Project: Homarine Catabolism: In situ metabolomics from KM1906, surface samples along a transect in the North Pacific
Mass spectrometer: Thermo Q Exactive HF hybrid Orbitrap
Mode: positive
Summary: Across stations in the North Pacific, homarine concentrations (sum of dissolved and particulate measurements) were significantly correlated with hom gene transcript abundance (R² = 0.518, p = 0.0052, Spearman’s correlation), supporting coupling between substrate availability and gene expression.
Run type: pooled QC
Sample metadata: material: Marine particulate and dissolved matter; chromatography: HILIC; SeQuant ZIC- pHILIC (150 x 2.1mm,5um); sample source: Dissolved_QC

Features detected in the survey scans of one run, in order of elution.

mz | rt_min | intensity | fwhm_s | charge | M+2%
195.077 | 10.25 | 4.7e4 | 12 | - | -
186.197 | 10.25 | 1.6e4 | 21 | - | -
102.067 | 10.25 | 1.6e4 | 63 | - | -
192.123 | 10.25 | 1.5e4 | 17 | - | -
244.264 | 10.25 | 1.5e4 | 9 | - | -
105.068 | 10.25 | 1.5e4 | 32 | - | -
384.359 | 10.25 | 1.5e4 | 18 | - | -
132.066 | 10.25 | 1.5e4 | 7 | - | -
105.034 | 10.25 | 1.5e4 | 46 | - | -
380.859 | 10.27 | 2.2e4 | 65 | - | -
291.069 | 10.27 | 2.1e4 | 45 | - | -
314.147 | 10.27 | 1.8e4 | 22 | - | -
160.982 | 10.27 | 1.8e4 | 16 | - | -
114.067 | 10.27 | 1.6e4 | 26 | - | -
230.175 | 10.27 | 1.5e4 | 11 | - | -
147.077 | 10.29 | 2.6e4 | 19 | - | -
140.037 | 10.29 | 1.8e4 | 47 | - | -
162.076 | 10.32 | 2.8e4 | 18 | - | -
338.870 | 10.33 | 4.3e4 | 44 | - | -
159.077 | 10.33 | 2.9e4 | 22 | - | -
222.950 | 10.33 | 2.1e4 | 51 | - | -
156.991 | 10.35 | 3.4e4 | 158 | - | -
106.053 | 10.35 | 1.8e4 | 24 | - | -
117.103 | 10.37 | 1.8e4 | 46 | - | -
166.975 | 10.38 | 1.8e4 | 41 | - | -
212.165 | 10.38 | 1.6e4 | 6 | - | -
134.081 | 10.41 | 5.3e4 | 18 | - | -
398.914 | 10.41 | 1.6e4 | 51 | - | -
198.128 | 10.41 | 1.5e4 | 7 | - | -
126.053 | 10.43 | 3.5e4 | 63 | - | -
141.091 | 10.43 | 1.5e4 | 28 | - | -
390.965 | 10.45 | 1.8e4 | 20 | - | -
144.081 | 10.45 | 1.5e4 | 31 | - | -
141.955 | 10.46 | 4.4e4 | 22 | - | -
152.128 | 10.46 | 1.9e4 | 54 | - | -
89.060 | 10.46 | 1.6e4 | 20 | - | -
112.062 | 10.48 | 8.4e4 | 16 | - | -
176.128 | 10.48 | 4.8e4 | 15 | - | -
173.129 | 10.48 | 1.8e4 | 15 | - | -
356.280 | 10.48 | 1.7e4 | 22 | - | -
367.072 | 10.48 | 1.5e4 | 14 | - | -
164.092 | 10.49 | 2.3e4 | 18 | - | -
125.082 | 10.49 | 1.6e4 | 21 | - | -
360.181 | 10.49 | 1.6e4 | 80 | - | -
280.900 | 10.51 | 3.7e4 | 160 | - | -
203.103 | 10.53 | 3.0e4 | 26 | - | -
143.107 | 10.53 | 1.6e4 | 37 | - | -
196.976 | 10.54 | 2.5e4 | 77 | - | -
92.071 | 10.54 | 2.0e4 | 103 | - | -
240.065 | 10.54 | 1.8e4 | 10 | - | -
97.017 | 10.56 | 7.4e4 | 118 | - | -
176.092 | 10.56 | 4.7e4 | 34 | - | -
163.937 | 10.56 | 1.7e4 | 23 | - | -
267.003 | 10.57 | 2.8e4 | 16 | - | -
120.973 | 10.60 | 2.2e4 | 32 | - | -
164.030 | 10.60 | 2.1e4 | 14 | - | -
90.092 | 10.62 | 8.1e4 | 50 | - | -
164.982 | 10.62 | 2.2e4 | 70 | - | -
189.124 | 10.62 | 1.6e4 | 14 | - | -
106.053 | 10.62 | 1.5e4 | 8 | - | -
241.004 | 10.62 | 1.5e4 | 19 | - | -
165.068 | 10.62 | 1.5e4 | 22 | - | -
223.038 | 10.64 | 2.7e4 | 15 | - | -
166.065 | 10.64 | 2.2e4 | 67 | - | -
179.011 | 10.64 | 1.9e4 | 34 | - | -
304.900 | 10.64 | 1.8e4 | 96 | - | -
314.887 | 10.64 | 1.7e4 | 31 | - | -
73.040 | 10.64 | 1.5e4 | 8 | - | -
124.040 | 10.65 | 3.0e4 | 13 | - | -
245.021 | 10.65 | 2.8e4 | 15 | - | -
358.878 | 10.65 | 2.6e4 | 75 | - | -
413.872 | 10.65 | 1.7e4 | 34 | - | -
143.011 | 10.65 | 1.6e4 | 55 | - | -
101.080 | 10.65 | 1.5e4 | 14 | - | -
335.979 | 10.67 | 4.7e4 | 106 | - | -
174.113 | 10.67 | 2.0e4 | 43 | - | -
212.165 | 10.67 | 2.0e4 | 33 | - | -
210.930 | 10.67 | 1.9e4 | 56 | - | -
216.160 | 10.67 | 1.8e4 | 7 | - | -
129.957 | 10.67 | 1.6e4 | 36 | - | -
146.093 | 10.67 | 1.6e4 | 53 | - | -
249.962 | 10.67 | 1.6e4 | 37 | - | -
294.878 | 10.68 | 2.0e4 | 62 | - | -
340.349 | 10.68 | 1.9e4 | 59 | - | -
274.911 | 10.68 | 1.8e4 | 10 | - | -
250.129 | 10.68 | 1.8e4 | 17 | - | -
234.911 | 10.68 | 1.6e4 | 11 | - | -
246.099 | 10.68 | 1.5e4 | 11 | - | -
151.097 | 10.68 | 1.5e4 | 16 | - | -
230.917 | 10.70 | 2.9e4 | 208 | - | -
552.872 | 10.70 | 2.6e4 | 74 | - | -
322.867 | 10.70 | 2.6e4 | 12 | - | -
268.894 | 10.70 | 2.2e4 | 63 | - | -
360.852 | 10.70 | 1.9e4 | 52 | - | -
171.960 | 10.70 | 1.6e4 | 22 | - | -
230.065 | 10.70 | 1.6e4 | 22 | - | -
480.863 | 10.70 | 1.5e4 | 14 | - | -
240.919 | 10.71 | 7.5e4 | 48 | - | -
479.865 | 10.71 | 2.0e4 | 55 | - | -
299.943 | 10.71 | 2.0e4 | 48 | - | -
319.930 | 10.71 | 1.9e4 | 89 | - | -
436.343 | 10.71 | 1.8e4 | 9 | - | -
229.200 | 10.71 | 1.5e4 | 7 | - | -
252.145 | 10.73 | 6.8e4 | 16 | - | -
374.854 | 10.73 | 1.9e4 | 31 | - | -
473.898 | 10.73 | 1.8e4 | 50 | - | -
188.128 | 10.73 | 1.8e4 | 14 | - | -
140.034 | 10.73 | 1.8e4 | 21 | - | -
158.081 | 10.73 | 1.6e4 | 22 | - | -
131.082 | 10.73 | 1.6e4 | 20 | - | -
321.914 | 10.73 | 1.6e4 | 12 | - | -
227.543 | 10.73 | 1.4e4 | 14 | - | -
277.099 | 10.75 | 2.6e4 | 18 | - | -
219.936 | 10.75 | 1.9e4 | 58 | - | -
476.892 | 10.75 | 1.8e4 | 7 | - | -
191.128 | 10.75 | 1.6e4 | 108 | - | -
111.081 | 10.75 | 1.6e4 | 34 | - | -
334.090 | 10.75 | 1.5e4 | 14 | - | -
390.965 | 10.76 | 1.8e4 | 16 | - | -
128.107 | 10.76 | 1.7e4 | 53 | - | -
340.867 | 10.76 | 1.5e4 | 20 | - | -
193.095 | 10.79 | 2.3e4 | 86 | - | -
358.202 | 10.79 | 1.9e4 | 57 | - | -
298.910 | 10.79 | 1.6e4 | 28 | - | -
60.058 | 10.81 | 4.8e4 | 193 | - | -
186.944 | 10.81 | 1.7e4 | 33 | - | -
157.097 | 10.81 | 1.5e4 | 19 | - | -
316.189 | 10.82 | 3.7e4 | 166 | - | -
158.986 | 10.82 | 1.6e4 | 11 | - | -
189.087 | 10.82 | 1.5e4 | 12 | - | -
188.948 | 10.84 | 1.7e4 | 41 | - | -
155.118 | 10.84 | 1.6e4 | 23 | - | -
136.062 | 10.84 | 1.5e4 | 9 | - | -
452.882 | 10.86 | 1.8e4 | 49 | - | -
133.061 | 10.86 | 1.5e4 | 12 | - | -
106.052 | 10.86 | 1.5e4 | 21 | - | -
193.053 | 10.90 | 6.0e4 | 22 | - | -
186.186 | 10.92 | 1.7e4 | 70 | - | -
243.002 | 10.93 | 2.2e4 | 18 | - | -
176.007 | 10.93 | 1.9e4 | 15 | - | -
179.056 | 10.95 | 5.9e4 | 17 | - | -
171.051 | 10.95 | 3.6e4 | 18 | - | -
89.035 | 10.95 | 1.5e4 | 22 | - | -
84.058 | 10.97 | 2.8e4 | 61 | - | -
197.097 | 10.97 | 2.3e4 | 16 | - | -
214.004 | 10.98 | 6.3e4 | 17 | - | -
245.114 | 10.98 | 5.8e4 | 15 | - | -
212.040 | 10.98 | 3.6e4 | 19 | - | -
278.012 | 10.98 | 1.8e4 | 19 | - | -
529.928 | 10.98 | 1.6e4 | 15 | - | -
209.154 | 10.98 | 1.5e4 | 9 | - | -
215.038 | 11.00 | 4.1e4 | 16 | - | -
171.074 | 11.00 | 3.7e4 | 15 | - | -
132.043 | 11.00 | 3.2e4 | 19 | - | -
343.055 | 11.00 | 3.1e4 | 17 | - | -
129.041 | 11.00 | 2.4e4 | 18 | - | -
222.113 | 11.00 | 2.1e4 | 13 | - | -
243.109 | 11.00 | 2.1e4 | 12 | - | -
124.041 | 11.00 | 2.0e4 | 9 | - | -
136.076 | 11.00 | 1.7e4 | 13 | - | -
325.033 | 11.00 | 1.7e4 | 8 | - | -
202.180 | 11.00 | 1.6e4 | 33 | - | -
195.029 | 11.00 | 1.5e4 | 9 | - | -
158.071 | 11.00 | 1.5e4 | 14 | - | -
112.062 | 11.01 | 8.9e4 | 17 | - | -
177.030 | 11.01 | 4.5e4 | 18 | - | -
213.074 | 11.01 | 3.9e4 | 16 | - | -
96.056 | 11.01 | 3.6e4 | 13 | - | -
250.047 | 11.01 | 3.3e4 | 14 | - | -
332.985 | 11.01 | 2.4e4 | 18 | - | -
249.013 | 11.01 | 2.4e4 | 19 | - | -
147.074 | 11.01 | 2.4e4 | 17 | - | -
254.101 | 11.01 | 2.0e4 | 16 | - | -
107.061 | 11.01 | 1.9e4 | 26 | - | -
288.060 | 11.01 | 1.9e4 | 11 | - | -
201.038 | 11.01 | 1.7e4 | 15 | - | -
128.107 | 11.01 | 1.5e4 | 8 | - | -
97.051 | 11.01 | 1.4e4 | 5 | - | -
134.101 | 11.03 | 3.8e4 | 16 | - | -
276.978 | 11.03 | 1.8e4 | 17 | - | -
94.042 | 11.03 | 1.8e4 | 16 | - | -
136.062 | 11.03 | 1.6e4 | 15 | - | -
279.976 | 11.04 | 2.5e4 | 19 | - | -
369.959 | 11.04 | 2.0e4 | 17 | - | -
131.051 | 11.04 | 1.8e4 | 15 | - | -
225.087 | 11.06 | 1.8e4 | 14 | - | -
189.985 | 11.06 | 1.7e4 | 12 | - | -
144.081 | 11.06 | 1.7e4 | 23 | - | -
110.072 | 11.07 | 7.2e4 | 38 | - | -
142.004 | 11.07 | 2.0e4 | 106 | - | -
360.324 | 11.07 | 1.7e4 | 61 | - | -
116.053 | 11.07 | 1.5e4 | 12 | - | -
219.048 | 11.09 | 3.6e4 | 23 | - | -
352.909 | 11.09 | 3.0e4 | 95 | - | -
274.932 | 11.09 | 2.1e4 | 8 | - | -
234.040 | 11.09 | 2.0e4 | 7 | - | -
111.081 | 11.09 | 1.8e4 | 8 | - | -
160.181 | 11.09 | 1.7e4 | 7 | - | -
366.373 | 11.09 | 1.6e4 | 9 | - | -
174.113 | 11.09 | 1.5e4 | 9 | - | -
218.045 | 11.12 | 7.8e4 | 18 | - | -
151.062 | 11.12 | 5.8e4 | 14 | - | -
253.946 | 11.12 | 2.0e4 | 83 | - | -
102.067 | 11.12 | 1.6e4 | 50 | - | -
113.060 | 11.12 | 1.5e4 | 35 | - | -
105.034 | 11.12 | 1.5e4 | 43 | - | -
140.038 | 11.14 | 2.0e4 | 20 | - | -
456.884 | 11.15 | 2.1e4 | 144 | - | -
105.043 | 11.17 | 6.9e4 | 150 | - | -
129.066 | 11.17 | 3.5e4 | 20 | - | -
353.936 | 11.17 | 1.5e4 | 29 | - | -
413.872 | 11.18 | 1.9e4 | 48 | - | -
219.936 | 11.18 | 1.5e4 | 24 | - | -
249.962 | 11.18 | 1.5e4 | 11 | - | -
122.072 | 11.20 | 1.8e4 | 44 | - | -
432.917 | 11.20 | 1.4e4 | 9 | - | -
381.298 | 11.22 | 1.9e4 | 97 | - | -
127.087 | 11.22 | 1.7e4 | 38 | - | -
477.869 | 11.22 | 1.5e4 | 19 | - | -
438.830 | 11.23 | 3.1e4 | 33 | - | -
374.854 | 11.23 | 2.1e4 | 26 | - | -
457.879 | 11.23 | 1.6e4 | 7 | - | -
124.041 | 11.25 | 2.0e4 | 16 | - | -
232.980 | 11.25 | 1.7e4 | 15 | - | -
210.930 | 11.25 | 1.6e4 | 24 | - | -
357.099 | 11.25 | 1.5e4 | 7 | - | -
141.984 | 11.26 | 1.6e4 | 51 | - | -
153.077 | 11.26 | 1.5e4 | 109 | - | -
417.847 | 11.28 | 1.7e4 | 16 | - | -
176.035 | 11.28 | 1.7e4 | 9 | - | -
198.950 | 11.28 | 1.5e4 | 23 | - | -
210.998 | 11.29 | 5.5e4 | 17 | - | -
279.903 | 11.29 | 3.8e4 | 30 | - | -
357.880 | 11.29 | 3.1e4 | 81 | - | -
300.977 | 11.29 | 2.8e4 | 84 | - | -
556.843 | 11.29 | 2.3e4 | 78 | - | -
360.852 | 11.29 | 1.9e4 | 36 | - | -
186.953 | 11.31 | 4.1e4 | 120 | - | -
161.009 | 11.31 | 2.7e4 | 62 | - | -
169.059 | 11.31 | 2.6e4 | 19 | - | -
380.859 | 11.31 | 2.5e4 | 20 | - | -
141.955 | 11.31 | 2.0e4 | 25 | - | -
299.943 | 11.31 | 2.0e4 | 29 | - | -
303.119 | 11.31 | 1.8e4 | 18 | - | -
213.160 | 11.31 | 1.6e4 | 17 | - | -
194.045 | 11.33 | 6.1e4 | 16 | - | -
378.863 | 11.33 | 5.6e4 | 76 | - | -
202.934 | 11.33 | 1.7e4 | 21 | - | -
111.081 | 11.33 | 1.5e4 | 15 | - | -
128.107 | 11.33 | 1.5e4 | 22 | - | -
416.848 | 11.34 | 4.6e4 | 122 | - | -
452.881 | 11.34 | 2.0e4 | 25 | - | -
298.910 | 11.34 | 1.9e4 | 24 | - | -
124.041 | 11.34 | 1.9e4 | 30 | - | -
358.202 | 11.34 | 1.8e4 | 17 | - | -
360.181 | 11.34 | 1.5e4 | 15 | - | -
140.107 | 11.37 | 1.5e4 | 13 | - | -
210.197 | 11.37 | 1.5e4 | 45 | - | -
398.914 | 11.39 | 1.5e4 | 12 | - | -
179.011 | 11.40 | 1.7e4 | 27 | - | -
480.863 | 11.40 | 1.7e4 | 11 | - | -
258.916 | 11.40 | 1.5e4 | 13 | - | -
294.973 | 11.42 | 6.1e4 | 135 | - | -
401.888 | 11.42 | 4.7e4 | 72 | - | -
274.911 | 11.42 | 2.0e4 | 28 | - | -
222.950 | 11.42 | 1.6e4 | 23 | - | -
191.111 | 11.42 | 1.5e4 | 26 | - | -
165.068 | 11.42 | 1.5e4 | 24 | - | -
139.027 | 11.44 | 6.0e4 | 62 | - | -
278.995 | 11.44 | 2.9e4 | 78 | - | -
238.986 | 11.44 | 2.2e4 | 47 | - | -
432.917 | 11.44 | 1.8e4 | 9 | - | -
130.050 | 11.45 | 8.3e4 | 19 | - | -
476.892 | 11.45 | 1.7e4 | 9 | - | -
95.019 | 11.45 | 1.5e4 | 15 | - | -
392.961 | 11.47 | 2.0e4 | 22 | - | -
188.948 | 11.47 | 1.6e4 | 22 | - | -
155.043 | 11.48 | 3.7e4 | 16 | - | -
366.109 | 11.51 | 2.3e4 | 46 | - | -
133.061 | 11.53 | 3.1e4 | 23 | - | -
377.043 | 11.53 | 2.1e4 | 9 | - | -
155.118 | 11.53 | 1.8e4 | 40 | - | -
304.937 | 11.53 | 1.5e4 | 7 | - | -
103.051 | 11.54 | 4.6e4 | 18 | - | -
398.023 | 11.54 | 3.8e4 | 15 | - | -
496.979 | 11.54 | 2.7e4 | 16 | - | -
391.012 | 11.54 | 2.7e4 | 18 | - | -
452.978 | 11.54 | 2.4e4 | 17 | - | -
510.009 | 11.54 | 1.8e4 | 12 | - | -
171.960 | 11.54 | 1.6e4 | 27 | - | -
419.002 | 11.56 | 7.9e4 | 16 | - | -
416.051 | 11.56 | 3.7e4 | 11 | - | -
206.103 | 11.56 | 3.4e4 | 26 | - | -
433.032 | 11.56 | 2.9e4 | 18 | - | -
634.967 | 11.56 | 2.8e4 | 16 | - | -
204.087 | 11.56 | 1.8e4 | 13 | - | -
145.097 | 11.56 | 1.8e4 | 20 | - | -
165.068 | 11.56 | 1.5e4 | 10 | - | -
652.935 | 11.58 | 1.8e4 | 15 | - | -
556.990 | 11.59 | 3.0e4 | 14 | - | -
160.023 | 11.59 | 2.6e4 | 61 | - | -
476.000 | 11.59 | 2.5e4 | 14 | - | -
656.949 | 11.59 | 1.7e4 | 14 | - | -
360.324 | 11.59 | 1.5e4 | 8 | - | -
705.105 | 11.61 | 4.7e4 | 9 | - | -
374.041 | 11.61 | 3.3e4 | 15 | - | -
570.985 | 11.61 | 2.6e4 | 16 | - | -
564.985 | 11.61 | 2.1e4 | 12 | - | -
648.963 | 11.61 | 2.1e4 | 18 | - | -
354.940 | 11.61 | 2.1e4 | 73 | - | -
765.071 | 11.61 | 1.9e4 | 12 | - | -
115.076 | 11.61 | 1.6e4 | 10 | - | -
432.030 | 11.62 | 8.5e4 | 15 | - | -
509.011 | 11.62 | 6.1e4 | 13 | - | -
117.066 | 11.62 | 5.2e4 | 17 | - | -
96.056 | 11.62 | 4.7e4 | 13 | - | -
727.087 | 11.62 | 4.0e4 | 10 | - | -
120.056 | 11.62 | 3.3e4 | 21 | - | -
137.057 | 11.62 | 3.2e4 | 12 | - | -
105.045 | 11.62 | 2.7e4 | 121 | - | -
473.056 | 11.62 | 2.5e4 | 17 | - | -
396.395 | 11.62 | 2.5e4 | 132 | - | -
749.068 | 11.62 | 2.4e4 | 9 | - | -
125.082 | 11.62 | 2.1e4 | 86 | - | -
217.004 | 11.62 | 2.0e4 | 21 | - | -
360.181 | 11.62 | 1.9e4 | 9 | - | -
121.076 | 11.62 | 1.7e4 | 81 | - | -
98.061 | 11.62 | 1.7e4 | 21 | - | -
574.956 | 11.62 | 1.7e4 | 6 | - | -
73.040 | 11.62 | 1.7e4 | 14 | - | -
109.076 | 11.62 | 1.6e4 | 17 | - | -
416.065 | 11.62 | 1.6e4 | 7 | - | -
369.135 | 11.62 | 1.5e4 | 16 | - | -
89.060 | 11.62 | 1.4e4 | 22 | - | -
216.097 | 11.64 | 4.9e4 | 8 | - | -
415.018 | 11.64 | 2.7e4 | 11 | - | -
107.061 | 11.64 | 2.3e4 | 21 | - | -
97.051 | 11.64 | 2.0e4 | 26 | - | -
358.202 | 11.64 | 1.8e4 | 22 | - | -
412.994 | 11.64 | 1.8e4 | 14 | - | -
314.147 | 11.64 | 1.7e4 | 23 | - | -
72.045 | 11.64 | 1.7e4 | 59 | - | -
136.062 | 11.64 | 1.6e4 | 28 | - | -
261.144 | 11.64 | 1.5e4 | 10 | - | -
530.993 | 11.65 | 4.2e4 | 17 | 1 | -
140.126 | 11.65 | 1.6e4 | 35 | - | -
174.113 | 11.65 | 1.5e4 | 6 | - | -
186.149 | 11.65 | 1.5e4 | 23 | - | -
227.540 | 11.67 | 1.8e4 | 85 | - | -
578.971 | 11.67 | 1.8e4 | 10 | - | -
128.107 | 11.67 | 1.8e4 | 70 | - | -
213.160 | 11.67 | 1.7e4 | 17 | - | -
136.112 | 11.67 | 1.6e4 | 6 | - | -
144.081 | 11.68 | 1.8e4 | 10 | - | -
353.266 | 11.68 | 1.7e4 | 9 | - | -
95.019 | 11.68 | 1.7e4 | 61 | - | -
85.052 | 11.70 | 4.6e4 | 14 | - | -
101.080 | 11.70 | 1.6e4 | 33 | - | -
111.081 | 11.70 | 1.6e4 | 32 | - | -
259.951 | 11.72 | 1.6e4 | 15 | - | -
130.065 | 11.72 | 1.6e4 | 28 | - | -
256.166 | 11.72 | 1.5e4 | 12 | - | -
183.040 | 11.72 | 1.5e4 | 14 | - | -
112.095 | 11.73 | 1.6e4 | 27 | - | -
191.128 | 11.73 | 1.6e4 | 34 | - | -
140.107 | 11.73 | 1.5e4 | 22 | - | -
294.877 | 11.75 | 2.0e4 | 42 | - | -
360.150 | 11.76 | 2.3e4 | 35 | - | -
398.913 | 11.78 | 1.6e4 | 10 | - | -
128.082 | 11.81 | 1.8e4 | 107 | - | -
210.930 | 11.81 | 1.5e4 | 34 | - | -
115.051 | 11.81 | 1.5e4 | 48 | - | -
150.014 | 11.83 | 5.2e4 | 17 | - | -
340.349 | 11.83 | 1.8e4 | 24 | - | -
84.081 | 11.83 | 1.6e4 | 14 | - | -
353.906 | 11.84 | 4.0e4 | 76 | - | -
159.996 | 11.84 | 2.2e4 | 12 | - | -
314.147 | 11.84 | 2.0e4 | 27 | - | -
159.065 | 11.84 | 1.8e4 | 8 | - | -
164.982 | 11.86 | 2.2e4 | 47 | - | -
201.033 | 11.86 | 2.0e4 | 18 | - | -
120.004 | 11.87 | 4.9e4 | 13 | - | -
210.097 | 11.89 | 1.7e4 | 16 | - | -
80.949 | 11.89 | 1.5e4 | 7 | - | -
369.135 | 11.89 | 1.5e4 | 6 | - | -
316.955 | 11.90 | 3.3e4 | 79 | - | -
259.943 | 11.90 | 1.5e4 | 12 | - | -
125.096 | 11.92 | 1.5e4 | 14 | - | -
274.932 | 11.92 | 1.5e4 | 15 | - | -
196.040 | 11.94 | 2.3e4 | 11 | - | -
334.090 | 11.94 | 1.5e4 | 54 | - | -
118.062 | 11.95 | 5.4e4 | 5 | - | -
319.930 | 11.95 | 1.7e4 | 20 | - | -
183.102 | 11.95 | 1.6e4 | 12 | - | -
315.951 | 11.95 | 1.5e4 | 12 | - | -
384.359 | 11.95 | 1.5e4 | 12 | - | -
219.936 | 11.97 | 1.5e4 | 37 | - | -
141.955 | 11.97 | 1.5e4 | 14 | - | -
574.854 | 12.00 | 1.7e4 | 30 | - | -
126.053 | 12.00 | 1.5e4 | 22 | - | -
